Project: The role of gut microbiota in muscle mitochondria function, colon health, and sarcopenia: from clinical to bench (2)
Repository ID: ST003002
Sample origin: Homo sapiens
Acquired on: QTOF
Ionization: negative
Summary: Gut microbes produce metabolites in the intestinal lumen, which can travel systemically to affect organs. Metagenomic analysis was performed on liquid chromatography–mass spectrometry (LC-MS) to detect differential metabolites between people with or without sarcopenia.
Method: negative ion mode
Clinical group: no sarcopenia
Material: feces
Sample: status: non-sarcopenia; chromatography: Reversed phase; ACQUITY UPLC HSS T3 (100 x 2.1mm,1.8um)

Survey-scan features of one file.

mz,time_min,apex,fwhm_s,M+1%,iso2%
458.003,3.40,2.0e5,3,-,-
460.001,3.40,2.0e5,3,7,24
430.984,3.40,1.7e5,3,7,-
395.007,3.40,6.2e4,3,8,90
455.028,3.40,5.0e4,3,9,100
459.013,3.40,2.0e4,3,-,-
793.017,3.40,1.7e4,2,18,78
399.001,3.40,1.3e4,3,10,8
436.975,3.40,1.2e4,3,11,6
492.974,3.40,1.1e4,3,11,107
463.995,3.40,3.5e3,3,10,-
496.969,3.40,3.4e3,3,13,15
791.020,3.41,6.2e3,2,23,-
797.012,3.41,4.3e3,2,19,20
521.868,3.42,5.4e3,5,-,-
557.844,3.42,4.5e3,5,16,-
519.871,3.42,3.3e3,5,14,-
555.847,3.42,2.5e3,5,14,-
510.996,3.42,2.4e3,5,16,-
508.999,3.42,2.3e3,5,-,-
331.118,3.45,3.0e3,3,19,-
141.868,3.48,2.8e3,38,-,-
232.059,3.51,2.4e3,5,28,-
243.124,3.52,4.9e4,3,8,1
190.051,3.52,2.9e3,3,-,-
229.144,3.56,3.6e3,3,12,-
159.066,3.57,2.8e4,2,5,-
115.077,3.57,5.9e3,3,9,-
285.171,3.59,2.0e3,4,-,-
121.029,3.64,3.8e3,4,10,-
243.124,3.66,4.4e3,3,13,-
323.160,3.66,3.1e3,3,19,-
145.087,3.67,2.8e3,21,-,-
227.129,3.69,3.4e3,3,-,-
241.108,3.71,1.9e4,3,10,-
181.087,3.71,1.9e3,3,-,-
355.104,3.74,2.5e3,3,18,-
143.865,3.75,1.8e3,37,-,-
173.082,3.77,1.9e4,3,8,-
219.846,3.80,4.7e3,37,-,-
221.843,3.81,2.9e3,37,-,-
301.166,3.86,2.3e4,3,11,2
299.149,3.89,2.4e3,3,16,-
285.171,3.91,1.8e3,3,-,-
402.155,3.93,4.4e3,4,22,-
165.056,3.94,5.7e3,3,10,-
257.819,3.94,3.1e3,37,-,-
255.822,3.94,3.1e3,37,-,-
98.067,4.00,7.9e4,3,4,-
156.072,4.00,5.1e4,3,7,1
323.161,4.00,7.8e3,3,14,-
112.082,4.00,5.8e3,3,7,-
359.137,4.00,2.1e3,3,-,-
97.060,4.01,2.7e3,3,-,-
195.811,4.01,5.6e3,207,-,-
329.102,4.02,2.4e3,3,27,-
392.098,4.02,2.3e3,3,19,-
204.067,4.07,1.1e5,3,7,1
220.062,4.07,1.0e4,4,11,-
158.061,4.07,8.3e3,3,11,-
144.045,4.07,4.8e3,3,10,-
328.931,4.07,3.2e3,3,15,57
128.051,4.07,2.2e3,3,-,-
125.874,4.07,1.8e3,5,-,-
249.051,4.07,1.8e3,3,-,-
116.050,4.07,1.7e3,3,-,-
335.161,4.09,2.1e3,6,22,-
245.139,4.11,1.9e3,3,-,-
101.061,4.11,1.1e5,3,3,-
199.805,4.11,3.2e3,207,-,-
609.181,4.15,6.6e3,3,22,7
491.227,4.16,9.5e3,3,23,4
672.176,4.16,4.3e3,3,27,-
327.086,4.16,3.3e3,3,19,-
645.157,4.16,3.2e3,3,31,35
489.211,4.17,3.2e3,3,28,-
629.073,4.21,1.6e4,3,25,72
633.068,4.21,2.0e3,3,31,-
301.144,4.22,6.5e3,3,17,-
364.139,4.22,3.7e3,3,18,-
337.121,4.22,2.6e3,3,19,30
307.166,4.26,3.0e3,4,18,-
101.061,4.27,1.2e5,3,3,-
271.191,4.27,3.3e3,3,16,-
315.124,4.28,3.5e4,3,13,2
378.118,4.28,5.0e3,3,20,-
243.030,4.31,2.6e3,8,18,-
635.307,4.31,4.9e3,3,29,8
165.072,4.32,1.7e4,3,10,-
121.082,4.32,1.2e4,3,7,-
293.102,4.33,2.1e3,3,-,-
307.166,4.36,3.0e3,3,15,-
221.843,4.36,2.6e3,35,-,-
243.124,4.37,3.8e3,3,-,-
257.819,4.38,3.1e3,35,-,-
265.108,4.38,1.8e3,3,-,-
235.000,4.40,1.8e4,3,10,7
278.990,4.40,1.6e4,3,11,6
174.997,4.40,3.9e3,3,10,-
187.098,4.41,4.4e4,3,7,1
